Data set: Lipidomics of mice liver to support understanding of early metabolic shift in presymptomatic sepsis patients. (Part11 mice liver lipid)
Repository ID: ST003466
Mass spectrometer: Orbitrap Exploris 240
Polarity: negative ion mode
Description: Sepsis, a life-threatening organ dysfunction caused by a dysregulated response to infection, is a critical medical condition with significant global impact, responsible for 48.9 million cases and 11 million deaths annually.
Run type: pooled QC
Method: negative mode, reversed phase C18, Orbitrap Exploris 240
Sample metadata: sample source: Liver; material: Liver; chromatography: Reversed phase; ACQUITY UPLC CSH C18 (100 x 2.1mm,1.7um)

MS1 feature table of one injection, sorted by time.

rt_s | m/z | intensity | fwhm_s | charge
368 | 997.161 | 1.1e6 | 9 | 1
368 | 655.158 | 7.7e5 | 5 | 1
368 | 219.307 | 5.6e5 | 5 | -
368 | 1005.094 | 5.1e5 | 8 | -
368 | 989.095 | 4.0e5 | 6 | -
369 | 879.103 | 1.3e6 | 5 | -
369 | 902.216 | 1.0e6 | 7 | -
369 | 977.094 | 9.2e5 | 3 | -
369 | 975.099 | 8.4e5 | 5 | -
369 | 859.534 | 7.2e5 | 6 | -
369 | 993.097 | 6.7e5 | 7 | -
369 | 288.937 | 5.7e5 | 7 | -
369 | 857.206 | 4.6e5 | 5 | -
369 | 219.301 | 3.4e5 | 3 | -
369 | 906.209 | 1.5e6 | 7 | 1
369 | 389.094 | 1.4e6 | 6 | 1
369 | 299.044 | 1.2e6 | 7 | -
369 | 745.503 | 1.0e6 | 7 | -
369 | 919.184 | 5.8e5 | 9 | -
369 | 1015.167 | 5.8e5 | 12 | -
370 | 877.305 | 1.1e6 | 7 | -
370 | 760.492 | 1.1e6 | 8 | 1
370 | 317.072 | 6.0e5 | 5 | -
370 | 226.025 | 6.0e5 | 8 | -
370 | 974.100 | 5.7e5 | 5 | -
371 | 960.071 | 1.2e6 | 13 | -
371 | 946.203 | 1.1e6 | 9 | -
371 | 440.889 | 4.6e5 | 7 | -
371 | 932.134 | 6.0e5 | 4 | -
371 | 864.164 | 5.0e5 | 4 | -
372 | 981.082 | 4.3e5 | 4 | -
372 | 991.189 | 4.0e5 | 3 | -
373 | 977.135 | 1.1e6 | 4 | 1
373 | 976.135 | 1.0e6 | 5 | -
373 | 961.071 | 8.0e5 | 6 | -
373 | 970.099 | 6.9e5 | 5 | -
373 | 372.901 | 3.5e5 | 5 | -
373 | 502.859 | 2.8e5 | 4 | -
373 | 1018.085 | 2.5e5 | 3 | -
374 | 994.045 | 2.8e5 | 3 | -
375 | 615.129 | 3.4e5 | 7 | -
376 | 742.154 | 6.2e5 | 10 | -
376 | 773.069 | 4.8e5 | 6 | -
376 | 770.188 | 4.5e5 | 7 | -
376 | 389.077 | 4.4e5 | 6 | -
376 | 775.067 | 4.2e5 | 8 | -
377 | 755.175 | 1.0e6 | 9 | 1
377 | 773.144 | 6.6e5 | 8 | 1
377 | 769.190 | 4.6e5 | 5 | -
377 | 878.522 | 4.5e5 | 6 | -
377 | 417.071 | 3.9e5 | 7 | -
377 | 731.285 | 3.6e5 | 5 | -
378 | 808.036 | 1.7e6 | 6 | 1
378 | 730.246 | 7.6e5 | 8 | -
378 | 748.492 | 7.0e5 | 5 | -
378 | 813.193 | 4.6e5 | 5 | -
378 | 772.147 | 7.7e5 | 8 | -
378 | 962.534 | 7.6e5 | 9 | -
378 | 849.119 | 6.6e5 | 8 | 1
378 | 567.088 | 5.8e5 | 7 | -
378 | 720.108 | 4.0e5 | 5 | -
378 | 852.118 | 2.7e5 | 5 | -
379 | 871.533 | 8.9e5 | 7 | 1
379 | 768.188 | 6.7e5 | 7 | -
379 | 655.068 | 5.0e5 | 7 | -
379 | 843.148 | 4.4e5 | 6 | -
380 | 803.099 | 1.1e6 | 6 | 1
380 | 962.077 | 8.3e5 | 7 | 1
380 | 1024.505 | 6.3e5 | 9 | -
380 | 816.532 | 5.2e5 | 9 | -
380 | 965.080 | 4.1e5 | 3 | -
380 | 932.146 | 4.0e5 | 8 | -
380 | 956.518 | 1.0e6 | 8 | -
380 | 812.545 | 4.4e5 | 8 | -
380 | 745.118 | 4.1e5 | 5 | -
380 | 898.153 | 3.2e5 | 7 | -
381 | 1007.148 | 8.0e5 | 8 | 1
381 | 853.134 | 7.7e5 | 9 | 1
381 | 929.132 | 4.4e5 | 7 | -
381 | 881.154 | 3.4e5 | 6 | 1
381 | 985.050 | 1.8e5 | 3 | -
381 | 1093.496 | 1.8e5 | 3 | -
382 | 1009.130 | 7.0e5 | 8 | 1
382 | 931.141 | 6.3e5 | 9 | -
382 | 877.129 | 4.9e5 | 12 | -
382 | 967.173 | 4.2e5 | 11 | -
382 | 880.154 | 3.5e5 | 9 | -
382 | 956.149 | 2.5e5 | 4 | -
382 | 957.150 | 2.5e5 | 4 | -
382 | 998.162 | 2.3e5 | 5 | -
382 | 803.196 | 1.8e5 | 7 | -
382 | 657.066 | 1.6e5 | 3 | -
382 | 968.174 | 4.3e5 | 9 | 1
383 | 493.242 | 4.2e5 | 7 | -
383 | 879.127 | 3.9e5 | 9 | -
383 | 1083.146 | 3.5e5 | 7 | 1
383 | 871.182 | 2.7e5 | 7 | 1
383 | 310.931 | 2.3e5 | 10 | -
383 | 346.018 | 1.7e5 | 5 | -
384 | 210.950 | 8.3e5 | 7 | -
384 | 878.129 | 4.2e5 | 10 | -
384 | 299.002 | 3.5e5 | 8 | -
384 | 341.049 | 3.2e5 | 7 | -
384 | 780.479 | 2.1e5 | 6 | -
384 | 999.160 | 1.8e5 | 6 | 1
384 | 256.955 | 7.5e5 | 8 | -
384 | 221.025 | 4.2e5 | 9 | -
384 | 970.100 | 3.9e5 | 9 | 1
384 | 874.161 | 2.6e5 | 7 | 1
384 | 894.205 | 1.9e5 | 7 | 1
385 | 954.048 | 6.3e5 | 7 | -
385 | 769.148 | 5.7e5 | 5 | 1
385 | 953.052 | 5.0e5 | 9 | -
385 | 961.070 | 3.8e5 | 8 | -
385 | 219.845 | 3.6e5 | 5 | -
385 | 964.076 | 3.3e5 | 5 | -
385 | 945.021 | 2.4e5 | 5 | -
385 | 944.020 | 2.3e5 | 5 | -
385 | 778.044 | 2.0e5 | 3 | -
385 | 221.842 | 2.0e5 | 5 | -
385 | 205.840 | 1.7e5 | 4 | -
385 | 252.997 | 1.6e5 | 5 | -
386 | 942.021 | 1.9e5 | 5 | 1
386 | 570.846 | 1.9e5 | 6 | -
386 | 873.159 | 3.8e5 | 7 | -
388 | 372.901 | 3.4e5 | 6 | -
389 | 863.163 | 1.5e6 | 6 | 1
389 | 773.068 | 1.5e6 | 10 | -
389 | 776.067 | 8.3e5 | 8 | 1
389 | 737.495 | 8.0e5 | 6 | -
389 | 775.140 | 5.9e5 | 2 | -
389 | 754.176 | 5.8e5 | 10 | -
389 | 940.161 | 4.2e5 | 3 | -
389 | 804.140 | 1.3e6 | 7 | -
389 | 772.147 | 9.5e5 | 8 | -
389 | 734.173 | 4.9e5 | 4 | -
390 | 823.062 | 1.1e6 | 6 | -
390 | 766.096 | 6.3e5 | 6 | -
390 | 831.046 | 6.2e5 | 5 | -
390 | 440.889 | 4.1e5 | 11 | -
391 | 757.173 | 1.3e6 | 9 | 1
391 | 775.066 | 1.3e6 | 10 | -
391 | 742.156 | 8.9e5 | 5 | -
391 | 868.048 | 7.4e5 | 8 | -
391 | 227.492 | 5.8e5 | 6 | -
391 | 782.067 | 5.5e5 | 3 | -
391 | 771.145 | 1.3e6 | 8 | -
391 | 773.144 | 1.2e6 | 7 | 1
391 | 594.043 | 1.2e6 | 3 | -
391 | 774.069 | 1.1e6 | 7 | -
391 | 612.133 | 1.1e6 | 6 | -
391 | 850.121 | 7.5e5 | 11 | -
391 | 878.075 | 6.5e5 | 8 | -
391 | 850.558 | 6.5e5 | 8 | -
391 | 870.045 | 5.6e5 | 9 | -
392 | 611.132 | 1.5e6 | 7 | -
392 | 201.071 | 1.2e6 | 5 | -
392 | 613.130 | 7.5e5 | 6 | -
392 | 767.132 | 7.0e5 | 7 | 1
392 | 740.545 | 6.2e5 | 7 | -
392 | 781.068 | 6.1e5 | 6 | -
392 | 769.190 | 4.0e5 | 6 | -
393 | 203.074 | 1.3e6 | 8 | -
393 | 227.496 | 6.2e5 | 8 | -
393 | 783.063 | 6.1e5 | 8 | -
393 | 843.149 | 5.0e5 | 7 | -
393 | 849.120 | 1.1e6 | 9 | -
393 | 851.119 | 7.8e5 | 9 | -
394 | 594.202 | 9.4e5 | 3 | -
394 | 595.201 | 7.5e5 | 3 | -
394 | 788.546 | 7.1e5 | 8 | -
395 | 868.530 | 5.6e5 | 5 | -
395 | 802.550 | 3.6e5 | 3 | -
396 | 570.846 | 2.9e5 | 6 | -
397 | 325.184 | 2.9e5 | 7 | -
397 | 508.876 | 2.4e5 | 5 | -
397 | 242.943 | 6.4e5 | 8 | -
397 | 955.121 | 3.7e5 | 12 | -
397 | 372.901 | 3.3e5 | 5 | -
398 | 547.322 | 1.5e6 | 5 | 1
398 | 590.333 | 5.1e5 | 5 | -
398 | 421.226 | 3.2e5 | 3 | -
398 | 931.678 | 2.6e5 | 4 | 1
398 | 887.672 | 2.6e5 | 3 | 1
398 | 867.187 | 2.5e5 | 8 | -
398 | 563.334 | 2.1e5 | 5 | -
398 | 248.900 | 2.1e5 | 5 | -
398 | 235.926 | 1.7e5 | 10 | -
398 | 602.222 | 1.7e5 | 4 | -
398 | 226.966 | 1.7e5 | 4 | -
399 | 221.025 | 1.1e6 | 29 | -
399 | 556.218 | 8.2e5 | 5 | 1
399 | 550.182 | 6.7e5 | 5 | 1
399 | 440.888 | 4.8e5 | 6 | -
399 | 953.122 | 4.3e5 | 12 | -
399 | 597.304 | 3.1e5 | 5 | -
399 | 571.193 | 2.9e5 | 4 | -
399 | 869.184 | 2.9e5 | 7 | 1
399 | 868.188 | 2.6e5 | 5 | -
399 | 545.346 | 1.9e5 | 4 | -
399 | 590.197 | 1.8e5 | 4 | -
399 | 225.897 | 1.6e5 | 3 | -
399 | 288.936 | 3.5e5 | 7 | -
399 | 239.949 | 1.9e5 | 4 | -
399 | 592.194 | 1.9e5 | 4 | -
399 | 219.845 | 1.9e5 | 5 | -
401 | 1095.219 | 3.4e5 | 5 | 1
401 | 1019.202 | 2.0e5 | 5 | -
401 | 969.172 | 6.1e5 | 8 | 1
401 | 815.554 | 4.5e5 | 8 | 1
401 | 958.152 | 1.6e5 | 5 | -
402 | 931.132 | 4.9e5 | 6 | 1
402 | 930.133 | 3.0e5 | 7 | -
402 | 494.245 | 2.9e5 | 27 | -
402 | 877.524 | 2.5e5 | 5 | 1
403 | 954.123 | 4.9e5 | 11 | -
403 | 976.507 | 1.9e5 | 14 | -
403 | 962.079 | 1.8e5 | 7 | -
403 | 988.542 | 1.7e5 | 12 | -
403 | 934.128 | 3.6e5 | 6 | 1
403 | 743.139 | 3.3e5 | 13 | 1
403 | 935.529 | 3.1e5 | 13 | -
403 | 241.056 | 2.8e5 | 14 | -
404 | 712.492 | 5.0e5 | 8 | 1
404 | 240.059 | 4.0e5 | 11 | -
404 | 932.146 | 2.8e5 | 5 | -
404 | 1043.172 | 2.5e5 | 5 | 1
404 | 966.543 | 1.7e5 | 11 | -
404 | 655.067 | 5.9e5 | 6 | 1
404 | 867.549 | 4.8e5 | 14 | 1
404 | 976.131 | 3.5e5 | 13 | -
404 | 224.028 | 2.9e5 | 14 | -
404 | 978.129 | 2.7e5 | 14 | 1
404 | 225.025 | 2.2e5 | 10 | -
404 | 732.104 | 2.1e5 | 5 | -
404 | 855.131 | 1.6e5 | 9 | -
405 | 803.195 | 7.1e5 | 8 | 1
405 | 841.535 | 6.4e5 | 12 | -
405 | 909.554 | 5.5e5 | 7 | 1
405 | 863.163 | 5.1e5 | 8 | 1
405 | 903.525 | 3.8e5 | 12 | -
405 | 203.082 | 2.7e5 | 10 | -
405 | 791.538 | 1.9e5 | 6 | -
406 | 745.116 | 4.6e5 | 6 | 1
406 | 387.097 | 2.8e5 | 13 | 1
406 | 866.162 | 2.2e5 | 7 | -
406 | 806.495 | 1.8e5 | 10 | -
406 | 773.114 | 1.8e5 | 6 | -
407 | 881.211 | 5.7e5 | 12 | 1
407 | 731.107 | 5.3e5 | 7 | -
407 | 934.520 | 4.5e5 | 12 | -
407 | 964.540 | 3.8e5 | 12 | -
407 | 607.328 | 2.5e5 | 23 | -
407 | 445.084 | 2.0e5 | 15 | -
407 | 840.531 | 1.4e6 | 11 | -
407 | 842.531 | 6.3e5 | 11 | 1
408 | 297.047 | 9.4e5 | 12 | -
408 | 491.359 | 2.7e5 | 16 | -
408 | 790.536 | 2.2e5 | 9 | -
408 | 640.037 | 1.6e5 | 7 | -
408 | 371.066 | 8.2e5 | 12 | 1
408 | 977.134 | 3.9e5 | 12 | -
408 | 891.177 | 3.6e5 | 7 | 1
408 | 639.037 | 2.4e5 | 6 | -
408 | 938.185 | 1.6e5 | 5 | -
409 | 801.126 | 1.2e6 | 9 | 1
409 | 849.111 | 7.1e5 | 7 | 1
409 | 902.522 | 6.6e5 | 12 | -
409 | 908.518 | 4.2e5 | 14 | -
409 | 965.543 | 2.6e5 | 11 | -
409 | 1110.475 | 2.6e5 | 14 | -
409 | 984.538 | 2.5e5 | 9 | -
409 | 998.493 | 2.0e5 | 12 | 1
410 | 1048.505 | 8.9e5 | 13 | 1
410 | 986.534 | 7.6e5 | 14 | 1
410 | 875.145 | 7.0e5 | 10 | 1
410 | 346.018 | 5.0e5 | 27 | -
410 | 970.494 | 2.9e5 | 12 | 1
410 | 821.112 | 1.9e5 | 3 | -
410 | 1178.463 | 1.8e5 | 15 | 1
410 | 904.526 | 1.7e5 | 12 | -
410 | 1041.485 | 1.7e5 | 10 | -
410 | 298.047 | 1.6e5 | 12 | -
410 | 910.252 | 1.6e5 | 7 | -
411 | 1054.522 | 2.1e5 | 5 | 1
411 | 1002.509 | 1.8e5 | 8 | -
411 | 921.149 | 1.7e5 | 6 | 1
412 | 929.131 | 8.8e5 | 7 | -
412 | 814.560 | 5.1e5 | 14 | -
412 | 1116.493 | 3.3e5 | 8 | 1
412 | 750.529 | 1.9e5 | 8 | 1
412 | 965.158 | 1.7e5 | 8 | 1
412 | 931.130 | 9.5e5 | 7 | 1
412 | 799.137 | 4.0e5 | 9 | 1
412 | 1145.094 | 2.4e5 | 7 | 1
412 | 909.249 | 2.2e5 | 7 | -
412 | 1055.045 | 2.1e5 | 8 | 1
412 | 1038.482 | 1.8e5 | 10 | -
413 | 956.152 | 4.8e5 | 7 | 1
413 | 1038.080 | 3.7e5 | 6 | 1
413 | 1028.052 | 3.3e5 | 7 | 1
413 | 966.103 | 2.6e5 | 15 | 1
414 | 930.132 | 7.1e5 | 7 | -
414 | 719.149 | 2.6e5 | 14 | 1
414 | 252.997 | 2.4e5 | 16 | -
414 | 204.974 | 2.3e5 | 17 | -
414 | 952.137 | 1.7e5 | 7 | -
416 | 341.049 | 4.3e5 | 20 | -
416 | 1082.168 | 3.2e5 | 14 | -
416 | 299.002 | 6.8e5 | 17 | -
417 | 782.637 | 5.8e5 | 9 | 1
417 | 1083.157 | 4.2e5 | 14 | -
417 | 1085.144 | 2.7e5 | 14 | 1
417 | 1097.213 | 1.9e5 | 8 | 1
417 | 1004.151 | 1.8e5 | 13 | -
418 | 967.173 | 9.7e5 | 14 | 1
418 | 1081.167 | 3.9e5 | 13 | -
418 | 1095.219 | 2.2e5 | 7 | -
418 | 1027.231 | 2.0e5 | 7 | 1
419 | 877.124 | 1.4e6 | 14 | 1
419 | 493.242 | 9.6e5 | 30 | -
419 | 866.547 | 4.0e5 | 10 | -
419 | 1074.521 | 4.0e5 | 10 | 1
419 | 1012.550 | 3.5e5 | 11 | 1
419 | 1084.152 | 3.3e5 | 14 | -
419 | 923.130 | 2.3e5 | 7 | 1
419 | 1005.152 | 2.2e5 | 12 | 1
419 | 928.538 | 2.1e5 | 10 | 1
419 | 1003.151 | 1.8e5 | 13 | -
420 | 256.955 | 1.5e6 | 18 | -
420 | 944.563 | 1.3e6 | 10 | 1
420 | 1006.533 | 6.9e5 | 9 | 1
420 | 918.481 | 3.2e5 | 8 | 1
420 | 924.498 | 1.8e5 | 10 | 1
420 | 856.510 | 4.8e5 | 8 | 1
420 | 986.471 | 2.0e5 | 10 | 1
420 | 271.007 | 1.8e5 | 17 | -
421 | 210.950 | 1.7e6 | 18 | -
421 | 228.960 | 2.0e5 | 22 | -
421 | 763.511 | 1.7e5 | 9 | 1
422 | 750.506 | 1.7e5 | 8 | 1
422 | 950.176 | 4.0e5 | 22 | 1
423 | 219.845 | 3.4e5 | 15 | -
423 | 871.184 | 2.4e5 | 11 | 1
423 | 221.842 | 2.1e5 | 16 | -
423 | 829.151 | 1.6e5 | 8 | -
423 | 873.158 | 3.1e5 | 19 | 1
423 | 712.492 | 2.4e5 | 7 | 1
425 | 440.889 | 2.7e5 | 10 | -
425 | 288.936 | 2.5e5 | 20 | -
427 | 896.089 | 1.6e6 | 5 | 1
427 | 906.118 | 1.4e6 | 8 | 1
427 | 888.060 | 7.2e5 | 5 | 1
427 | 886.060 | 5.1e5 | 5 | 1
427 | 242.943 | 3.9e5 | 20 | -
427 | 310.931 | 1.9e5 | 12 | -
427 | 931.202 | 1.9e5 | 7 | -
427 | 508.876 | 1.6e5 | 8 | -
427 | 378.918 | 1.6e5 | 10 | -
428 | 304.914 | 8.0e5 | 20 | -
428 | 974.488 | 1.7e5 | 6 | 1
428 | 955.181 | 1.6e5 | 6 | 1
429 | 859.198 | 1.1e6 | 7 | 1
429 | 933.130 | 4.8e5 | 8 | 1
429 | 844.531 | 4.1e5 | 7 | 1
429 | 906.502 | 2.5e5 | 7 | 1
429 | 372.901 | 2.3e5 | 10 | -
429 | 946.070 | 1.8e5 | 6 | 1
429 | 932.201 | 1.7e5 | 6 | -
429 | 937.176 | 7.3e5 | 7 | 1
429 | 815.232 | 4.2e5 | 7 | 1
429 | 901.246 | 4.2e5 | 7 | 1
429 | 854.139 | 3.7e5 | 7 | -
429 | 853.134 | 3.5e5 | 7 | -
429 | 956.102 | 2.4e5 | 7 | 1
429 | 948.071 | 2.2e5 | 7 | 1
430 | 931.147 | 3.5e5 | 7 | 1
430 | 855.135 | 3.4e5 | 7 | 1
430 | 790.539 | 2.6e5 | 7 | 1
430 | 870.107 | 2.1e5 | 5 | 1
431 | 1083.495 | 4.2e5 | 5 | 1
431 | 1005.493 | 1.6e5 | 4 | -
431 | 863.161 | 1.3e6 | 7 | 1
431 | 1021.523 | 3.6e5 | 5 | 1
431 | 943.507 | 2.1e5 | 5 | 1
431 | 805.105 | 2.1e5 | 7 | 1
431 | 969.510 | 1.6e5 | 6 | 1
432 | 953.536 | 1.5e6 | 6 | 1
432 | 916.147 | 1.1e6 | 8 | 1
432 | 1015.507 | 8.3e5 | 6 | 1
432 | 1001.519 | 3.3e5 | 5 | 1
432 | 249.978 | 3.2e5 | 3 | -
432 | 231.932 | 3.0e5 | 12 | -
432 | 235.926 | 2.4e5 | 3 | -
432 | 983.517 | 2.3e5 | 6 | 1
432 | 930.199 | 2.0e5 | 8 | -
432 | 745.118 | 2.0e5 | 5 | 1
432 | 976.132 | 1.9e5 | 2 | -
433 | 727.108 | 1.3e6 | 8 | 1
433 | 893.154 | 1.0e6 | 14 | 1
